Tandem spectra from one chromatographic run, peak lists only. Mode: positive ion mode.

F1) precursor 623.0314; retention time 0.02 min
125.9662	5
289.9315	7
291.9273	5
331.9437	14
351.9522	9
353.9469	5
373.9564	5
393.9631	22
413.9703	14
415.9660	14
455.9826	19
457.9782	7
475.9885	24
477.9856	39
540.0038	100
541.0078	11
558.0145	33
623.0319	89

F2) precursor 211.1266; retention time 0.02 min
70.0315	69
72.0113	13
86.0658	16
98.0303	38
114.0640	32
116.9857	8
122.9979	26
134.9996	15
137.0458	13
138.1033	81
149.0151	8
153.0421	11
154.0506	100
155.1323	18
166.1001	16
183.1298	45
194.0998	8
211.1259	92

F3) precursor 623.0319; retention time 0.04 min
269.9236	5
289.9303	6
290.9164	4
331.9436	13
351.9514	8
353.9472	5
393.9639	25
395.9597	5
413.9709	14
415.9661	14
455.9824	20
457.9797	6
475.9893	22
477.9853	40
540.0040	100
541.0071	9
558.0146	30
623.0313	91

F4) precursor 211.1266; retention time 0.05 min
70.0317	49
72.0106	8
86.0651	21
92.9893	6
98.0307	39
114.0652	22
116.9865	6
122.9970	13
127.0610	10
134.9980	14
138.1030	69
153.0426	13
154.0510	100
155.0565	9
155.1327	19
183.1280	33
194.0986	8
211.1257	77

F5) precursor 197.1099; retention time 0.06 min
70.0321	36
70.9241	8
72.0479	10
72.9042	8
98.0305	19
98.9460	12
100.0461	13
124.0864	54
124.9935	15
132.9320	14
141.1119	9
150.9449	15
153.0432	21
154.0510	100
155.0553	8
169.1113	29
180.0819	10
197.1098	36

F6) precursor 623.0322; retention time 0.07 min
269.9243	5
289.9315	8
331.9439	13
333.9406	5
351.9511	9
353.9471	5
373.9564	5
393.9638	24
413.9701	16
415.9660	14
455.9832	20
457.9792	7
475.9897	24
477.9854	40
540.0038	100
541.0059	9
558.0148	33
623.0312	83

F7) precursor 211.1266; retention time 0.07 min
70.0320	55
72.0118	10
86.0658	15
98.0309	36
110.0328	10
114.0639	42
122.9974	38
127.0586	10
134.9973	22
138.1032	71
139.1077	9
148.9899	10
153.0417	15
154.0507	100
155.0551	10
155.1320	20
183.1294	33
211.1258	75

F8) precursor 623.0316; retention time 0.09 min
269.9234	5
289.9313	8
331.9434	12
333.9403	5
351.9509	9
373.9576	5
393.9635	22
395.9600	4
413.9713	15
415.9662	14
455.9833	21
457.9789	7
475.9893	22
477.9856	40
540.0038	100
541.0063	9
558.0158	34
623.0317	80

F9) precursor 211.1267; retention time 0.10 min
70.0319	80
72.0112	14
83.9844	9
86.0658	16
98.0307	34
104.9846	10
110.0313	9
114.0639	33
122.9962	23
127.0612	9
134.9979	24
138.1032	81
153.0446	11
154.0508	100
155.1317	11
166.1014	9
183.1288	41
211.1253	94

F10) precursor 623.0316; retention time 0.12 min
287.9350	5
289.9304	7
290.9149	5
331.9441	13
333.9399	5
351.9506	8
353.9455	6
393.9631	26
413.9701	16
415.9662	14
455.9827	20
457.9779	6
475.9901	23
477.9852	41
540.0037	100
541.0060	9
558.0141	32
623.0319	87

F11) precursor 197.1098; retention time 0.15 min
70.0317	47
72.0472	8
98.0304	46
98.9471	11
100.0478	13
111.9986	9
116.9614	7
124.0861	69
124.9953	12
132.9324	18
137.0443	8
141.1146	19
142.9302	7
150.9459	11
153.0437	27
154.0506	100
169.1112	41
197.1096	65

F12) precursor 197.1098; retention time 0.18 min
70.0316	38
72.0476	12
72.9041	5
98.0305	33
98.9469	17
100.0465	10
116.9601	8
124.0867	48
124.9927	9
132.9325	11
136.9948	6
141.1148	18
150.9458	13
152.0852	5
153.0428	12
154.0511	100
169.1115	28
197.1110	38

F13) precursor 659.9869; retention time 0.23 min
90.9467	12
104.9628	16
172.9598	22
177.0427	17
186.9764	19
191.0573	100
200.0236	11
207.0319	8
219.0670	80
226.9359	15
230.9228	16
235.0397	9
240.9515	40
244.9379	10
254.9683	22
268.9850	9
295.9957	9
365.0989	20

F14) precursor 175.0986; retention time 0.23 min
70.0320	100
84.9810	5
88.0444	5
100.9802	15
102.9956	18
104.9644	5
118.0591	11
118.9925	22
130.0716	27
133.0103	8
137.0042	7
151.0218	5
158.0702	5

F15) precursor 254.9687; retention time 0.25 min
98.0309	13
122.0702	4
125.0452	24
167.0967	42
168.0995	7
194.1100	12
195.0941	100
196.0972	18

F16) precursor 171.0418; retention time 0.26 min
106.0371	7
124.0497	9
134.0356	100
135.0388	15
152.0478	19

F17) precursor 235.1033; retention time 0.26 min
70.0321	5
82.0211	8
83.0290	6
93.0151	6
110.0439	100
154.0512	6
162.0809	15
166.0401	5
207.1066	7
217.0911	8
235.1036	48

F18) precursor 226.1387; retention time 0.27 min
70.0320	12
84.0495	12
98.0309	6
112.0487	6
125.0455	100
126.0494	4
136.0881	4
141.0785	4
153.0434	8
154.0513	52
169.0757	4
181.1135	19
209.1111	87
210.1142	5
226.1388	5

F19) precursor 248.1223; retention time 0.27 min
70.0317	26
83.0301	10
84.0504	54
86.0653	14
93.0136	8
95.0310	8
110.0441	100
116.0452	8
118.0603	32
129.0766	16
130.0618	11
130.9767	10
138.0399	8
156.0581	7
175.0971	11
178.1133	32
195.0943	7
248.1202	8

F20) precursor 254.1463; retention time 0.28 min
70.0318	5
98.0308	14
125.0451	24
167.0965	42
194.1099	12
195.0939	100
196.0975	7
254.1465	8

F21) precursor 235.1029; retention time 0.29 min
70.0319	5
82.0211	8
83.0291	6
93.0149	6
110.0436	100
121.0135	4
154.0512	6
162.0807	16
166.0391	5
207.1059	7
217.0914	8
235.1030	50

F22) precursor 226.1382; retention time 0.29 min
70.0318	14
84.0497	14
98.0309	5
112.0481	8
125.0451	100
126.0492	5
127.0609	5
136.0874	4
153.0431	10
154.0511	51
181.1135	18
209.1107	86
210.1140	5
211.1255	4
226.1384	5

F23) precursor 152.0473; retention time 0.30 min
70.0317	13
77.0062	9
79.0218	7
80.0179	12
81.0261	6
82.0336	9
84.0502	7
94.0355	15
95.0190	6
106.0372	23
108.0161	8
110.0074	23
123.0411	7
124.0492	10
127.0244	5
127.0608	8
134.0351	100
135.0057	39

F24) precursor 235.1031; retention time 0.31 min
70.0317	5
82.0210	8
83.0288	5
93.0147	6
110.0436	100
146.0364	10
154.0514	6
162.0807	15
166.0397	5
207.1052	7
217.0912	8
235.1030	43

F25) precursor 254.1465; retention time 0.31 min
70.0319	4
98.0307	14
125.0451	25
167.0963	44
194.1096	13
195.0938	100
196.0969	7
254.1459	8

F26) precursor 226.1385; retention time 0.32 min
70.0316	13
84.0496	15
98.0303	8
112.0481	8
125.0451	100
126.0495	4
136.0878	5
141.0785	6
153.0436	11
154.0508	55
169.0756	6
181.1130	19
209.1104	83
210.1134	5
211.1245	4
226.1380	5

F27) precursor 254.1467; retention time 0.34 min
70.0318	5
98.0308	12
125.0451	22
167.0964	41
194.1095	13
195.0937	100
196.0968	7
254.1465	10

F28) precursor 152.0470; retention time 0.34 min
70.0317	5
77.0066	9
79.0223	7
80.0173	13
81.0256	7
94.0356	15
95.0198	5
106.0368	23
107.0438	5
108.0159	7
110.0076	14
123.0412	6
124.0496	9
127.0609	5
134.0352	100
135.0051	18
135.0391	5
150.0532	5

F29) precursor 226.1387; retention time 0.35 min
70.0318	13
84.0496	10
112.0484	6
125.0451	100
126.0490	5
136.0874	5
153.0430	9
154.0509	49
181.1134	18
209.1104	88
210.1137	5
226.1380	6

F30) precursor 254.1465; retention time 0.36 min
98.0309	13
125.0452	24
166.1125	5
167.0966	48
194.1098	17
195.0939	100
196.0970	8
254.1465	10

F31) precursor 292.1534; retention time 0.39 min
84.0497	68
85.0085	25
107.0211	72
110.0436	10
112.0484	17
113.0073	11
119.0226	11
120.0545	16
129.0769	14
135.0427	11
136.0511	100
146.0366	31
163.0652	16
169.0757	25
202.1044	32
247.1286	33
275.1259	86
292.1531	11

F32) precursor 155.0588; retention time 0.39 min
70.0317	92
82.0336	58
83.0386	4
85.0088	14
97.0465	4
98.0309	6
99.0632	16
108.0494	4
110.0340	4
114.0152	6
123.0298	6
124.0367	5
127.0615	43
130.0386	6
136.0517	6
153.0433	4
155.0590	100

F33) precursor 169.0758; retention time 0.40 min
70.0317	69
72.0112	15
79.0229	7
91.0236	8
92.0267	8
96.0512	15
98.0308	20
103.0261	38
104.0291	89
120.0536	38
121.0576	100
124.0492	14
134.0352	55
135.0385	8
141.0778	8
152.0472	12
154.0495	6
169.0758	48

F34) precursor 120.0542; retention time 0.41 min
77.0070	39
91.0245	55
93.0406	5
95.0188	12
103.0257	100
104.0277	8
105.0161	16
118.0394	14
120.0536	13

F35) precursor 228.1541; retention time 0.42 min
70.0321	29
72.0470	16
82.0341	20
84.0495	66
85.0092	21
99.0625	60
112.0482	41
113.0075	32
120.0547	14
125.0452	71
127.0610	73
138.1037	62
154.0511	39
156.0674	29
181.0771	24
183.1285	66
209.1099	43
211.1261	100

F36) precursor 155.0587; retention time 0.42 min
68.0178	3
70.0320	67
80.0165	4
82.0337	40
83.0373	3
85.0086	12
95.0313	9
98.0303	8
99.0629	14
108.0428	3
110.0308	7
123.0283	5
124.0383	12
127.0610	52
130.0408	4
153.0419	4
155.0589	100

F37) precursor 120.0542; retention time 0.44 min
65.0058	5
77.0062	33
81.0021	4
91.0238	73
93.0394	7
95.0201	15
102.0173	10
103.0257	100
104.0278	5
105.0163	18
118.0388	10
120.0550	16

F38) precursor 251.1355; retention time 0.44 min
98.0310	10
110.0437	31
125.0453	21
137.0216	5
167.0966	31
178.1137	10
194.1096	6
195.0939	100
196.0976	4
251.1351	6

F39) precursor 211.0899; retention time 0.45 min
68.0155	11
70.0317	40
86.0293	32
96.0151	8
98.0309	72
110.0437	9
114.0277	80
118.0390	12
120.0178	9
125.0452	12
134.0355	14
146.0365	21
165.0806	31
168.0347	55
170.0501	21
186.0463	14
193.0774	11
211.0903	100

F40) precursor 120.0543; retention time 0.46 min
77.0070	32
81.0029	5
91.0243	56
92.0272	7
95.0196	18
102.0171	6
103.0258	100
104.0278	5
105.0167	11
118.0382	17
120.0544	14

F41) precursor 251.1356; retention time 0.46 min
70.0317	4
98.0309	10
110.0436	41
125.0451	22
137.0214	15
167.0965	32
178.1132	14
194.1100	5
195.0939	100
196.0974	4
251.1355	7

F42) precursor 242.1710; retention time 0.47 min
84.0497	43
85.0088	18
86.0660	26
112.0485	30
113.0075	21
113.0800	66
114.0154	11
125.0451	41
141.0782	100
152.1204	54
153.0789	13
169.0759	13
170.0840	19
180.1180	9
181.0767	74
197.1460	64
225.1433	96
242.1700	10

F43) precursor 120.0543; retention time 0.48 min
65.0055	5
77.0061	34
91.0242	46
93.0420	4
95.0201	14
102.0173	9
103.0260	100
104.0283	10
105.0166	16
118.0383	11
120.0538	19

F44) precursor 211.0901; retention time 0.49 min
68.0162	7
70.0317	32
84.0488	8
86.0290	28
91.0240	8
94.0353	6
98.0309	76
114.0276	70
118.0385	14
120.0177	14
132.0198	10
134.0350	7
146.0367	23
165.0805	19
168.0346	30
170.0503	15
186.0463	9
211.0898	100

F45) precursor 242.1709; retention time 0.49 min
84.0497	42
85.0086	20
86.0655	24
112.0483	29
113.0072	22
113.0802	61
114.0146	11
125.0452	28
129.0770	8
141.0782	100
152.1205	57
169.0756	12
170.0833	16
180.1175	10
181.0770	58
197.1461	53
225.1433	90
242.1713	9

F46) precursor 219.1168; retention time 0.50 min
70.0307	6
84.0484	7
86.0655	47
98.9475	9
103.0248	9
107.0214	20
110.0437	18
120.0547	15
130.0396	89
132.0194	49
132.0765	15
145.0525	8
157.0537	18
158.0375	100
159.0438	37
160.0483	6
173.1085	6
175.0664	11

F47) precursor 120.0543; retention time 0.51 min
77.0067	49
91.0236	48
92.0289	6
93.0389	5
95.0186	19
102.0172	6
103.0254	100
104.0285	9
105.0161	7
118.0381	12
120.0538	10

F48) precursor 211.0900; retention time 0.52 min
68.0160	7
70.0319	31
84.0492	5
86.0291	33
94.0353	4
98.0306	73
114.0279	80
118.0389	10
120.0179	7
132.0195	5
146.0367	18
152.0477	5
154.0515	5
165.0794	6
168.0346	24
170.0504	11
186.0462	9
211.0900	100

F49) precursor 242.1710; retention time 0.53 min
84.0499	46
85.0085	18
86.0655	29
112.0481	31
113.0073	25
113.0799	64
114.0155	12
125.0446	24
129.0770	10
141.0782	100
152.1206	51
169.0761	12
170.0838	17
180.1183	10
181.0771	56
197.1459	51
225.1432	96
242.1709	8

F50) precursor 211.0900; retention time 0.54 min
68.0158	7
70.0320	32
84.0489	8
86.0294	33
94.0359	4
98.0309	78
114.0276	80
118.0382	9
120.0179	8
132.0188	5
138.1035	4
146.0369	14
152.0473	7
154.0512	6
168.0341	22
170.0495	13
186.0456	7
211.0900	100

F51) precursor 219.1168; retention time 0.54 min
70.0312	5
84.0495	8
86.0657	31
98.9459	6
103.0249	6
107.0210	19
110.0438	11
120.0546	16
130.0397	93
131.0428	10
132.0191	51
132.0769	9
145.0522	9
157.0538	21
158.0375	100
159.0443	39
160.0490	5
175.0672	11

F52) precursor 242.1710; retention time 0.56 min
84.0496	38
85.0085	16
86.0654	22
112.0484	29
113.0070	20
113.0801	66
114.0149	9
125.0452	11
129.0771	8
141.0783	100
152.1204	53
169.0755	12
170.0837	16
180.1181	9
181.0772	36
197.1459	57
225.1432	96
242.1707	10

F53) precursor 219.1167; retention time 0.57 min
70.0318	6
84.0500	9
86.0653	13
98.9458	7
103.0252	6
105.0420	5
107.0213	16
110.0431	16
120.0545	19
130.0396	98
131.0431	9
132.0191	44
145.0526	6
157.0534	19
158.0382	100
159.0442	39
160.0482	6
175.0666	11

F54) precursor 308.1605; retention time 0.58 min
70.0317	5
84.0496	4
98.0309	10
110.0436	7
125.0453	17
129.0771	4
167.0967	41
195.0939	100
196.0967	9
308.1604	17

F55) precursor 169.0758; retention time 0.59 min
70.0318	100
72.0114	25
96.0511	22
98.0309	37
104.0286	5
115.0264	4
121.0526	7
124.0505	7
130.0389	10
134.0350	10
141.0782	9
152.0466	10
154.0505	7
169.0755	48

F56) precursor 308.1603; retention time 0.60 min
98.0309	8
110.0437	4
125.0452	17
167.0964	35
195.0939	100
196.0974	8
308.1601	14

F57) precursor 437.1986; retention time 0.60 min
70.0318	25
110.0436	10
115.0595	10
127.0609	13
129.0768	8
136.0510	77
137.0540	8
141.0782	5
155.0588	13
156.0549	12
169.1124	5
203.0843	100
204.0875	13
207.0949	23
212.1212	15
226.1024	4
269.1465	8

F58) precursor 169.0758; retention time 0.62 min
70.0317	100
72.0113	15
84.0497	8
96.0515	24
98.0303	36
109.0470	16
115.0279	8
121.0534	16
122.0564	10
124.0485	14
130.0393	46
132.0552	15
133.0523	9
134.0348	42
141.0778	8
151.0646	8
152.0473	15
169.0759	68

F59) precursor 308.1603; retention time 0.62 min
98.0307	9
125.0452	17
167.0963	36
195.0937	100
196.0966	8
308.1600	14

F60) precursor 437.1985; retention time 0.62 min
70.0318	21
110.0437	11
115.0591	7
127.0614	10
129.0768	4
136.0511	81
137.0546	9
141.0783	4
155.0589	13
156.0546	10
169.1127	4
203.0844	100
204.0874	10
207.0948	22
208.0956	4
212.1219	14
269.1470	7

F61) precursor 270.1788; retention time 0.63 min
70.0317	4
86.0660	5
98.0308	26
110.0358	5
113.0802	9
120.0546	4
138.1035	11
141.0782	13
166.1011	15
183.1291	76
184.1318	5
211.1264	100
212.1292	10
253.1511	5
270.1784	14

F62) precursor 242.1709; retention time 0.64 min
84.0497	43
85.0086	21
86.0656	27
96.0512	9
112.0484	27
113.0072	24
113.0801	69
114.0149	10
141.0783	100
142.0813	6
152.1205	53
169.0761	10
170.0839	16
180.1176	9
197.1458	51
225.1430	89
226.1461	6
242.1706	8

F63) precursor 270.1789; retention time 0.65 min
86.0654	4
98.0309	25
110.0370	4
113.0802	6
138.1034	12
141.0783	13
166.1012	13
183.1292	77
184.1327	7
211.1262	100
212.1291	9
253.1512	5
270.1789	14

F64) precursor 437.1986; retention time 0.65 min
70.0318	23
110.0439	16
115.0597	10
127.0609	15
129.0768	7
136.0511	83
137.0547	8
155.0588	14
156.0545	15
169.0764	5
169.1127	6
188.0507	7
203.0841	100
204.0872	13
207.0948	21
212.1214	17
226.1017	5
269.1473	8

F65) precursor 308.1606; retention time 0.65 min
70.0318	4
98.0309	9
120.0541	4
125.0452	17
167.0964	32
195.0938	100
196.0968	8
308.1601	10

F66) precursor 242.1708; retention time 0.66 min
84.0497	41
85.0085	19
86.0656	27
96.0515	8
112.0482	28
113.0072	25
113.0801	66
114.0147	13
141.0782	100
142.0814	5
152.1206	48
169.0757	10
170.0836	16
180.1183	9
197.1460	51
225.1430	81
226.1464	6
242.1715	7

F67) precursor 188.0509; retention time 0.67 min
91.0238	21
115.0273	40
116.0330	8
117.0311	19
118.0384	100
119.0419	4
142.0409	26
143.0490	77
144.0564	25
146.0362	30
170.0387	11

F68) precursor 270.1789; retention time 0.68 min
86.0656	5
98.0307	26
113.0798	7
138.1035	13
141.0781	14
166.1010	14
183.1293	81
184.1327	7
211.1263	100
212.1293	9
253.1517	5
270.1786	13

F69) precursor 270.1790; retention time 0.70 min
86.0659	4
98.0306	25
110.0345	5
113.0797	7
138.1033	12
141.0781	13
166.1011	14
183.1292	74
184.1326	7
211.1263	100
212.1299	7
253.1507	5
270.1789	16

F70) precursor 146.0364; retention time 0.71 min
89.0079	5
90.0159	6
91.0240	100
92.0282	5
115.0274	26
116.0307	7
117.0306	72
118.0381	54
119.0409	5
128.0276	4
142.0410	6
143.0486	24
144.0569	28

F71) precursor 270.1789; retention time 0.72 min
86.0654	6
98.0308	25
113.0797	7
138.1035	13
141.0782	14
166.1011	16
183.1294	72
184.1320	8
211.1264	100
212.1292	9
253.1519	5
270.1783	15

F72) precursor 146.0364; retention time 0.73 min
65.0051	6
89.0082	6
90.0151	8
91.0242	100
103.0267	5
115.0270	30
116.0286	8
117.0304	81
118.0380	67
119.0409	4
128.0235	6
142.0420	8
143.0489	35
144.0568	35
146.0359	5

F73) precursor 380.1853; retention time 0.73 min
84.0135	5
84.0498	5
86.0659	12
95.0307	5
110.0435	94
111.0468	6
129.0769	8
136.0507	6
156.0542	100
157.0566	8
173.1081	6
188.0503	6
197.1094	19
380.1850	14

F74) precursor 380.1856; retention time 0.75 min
84.0130	4
86.0655	15
110.0437	94
111.0462	6
120.0538	5
129.0761	6
156.0542	100
157.0576	8
173.1078	8
188.0512	5
195.0944	4
197.1094	18
380.1844	16

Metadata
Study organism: Skin microbe isolates
MS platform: impact HD
Run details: extract: SPE HLB, 100% MeOH elution; setting: human skin isolate; medium: TSB; material: culture extract of skin isolate
Project: Human Skin Microbiome Isolates
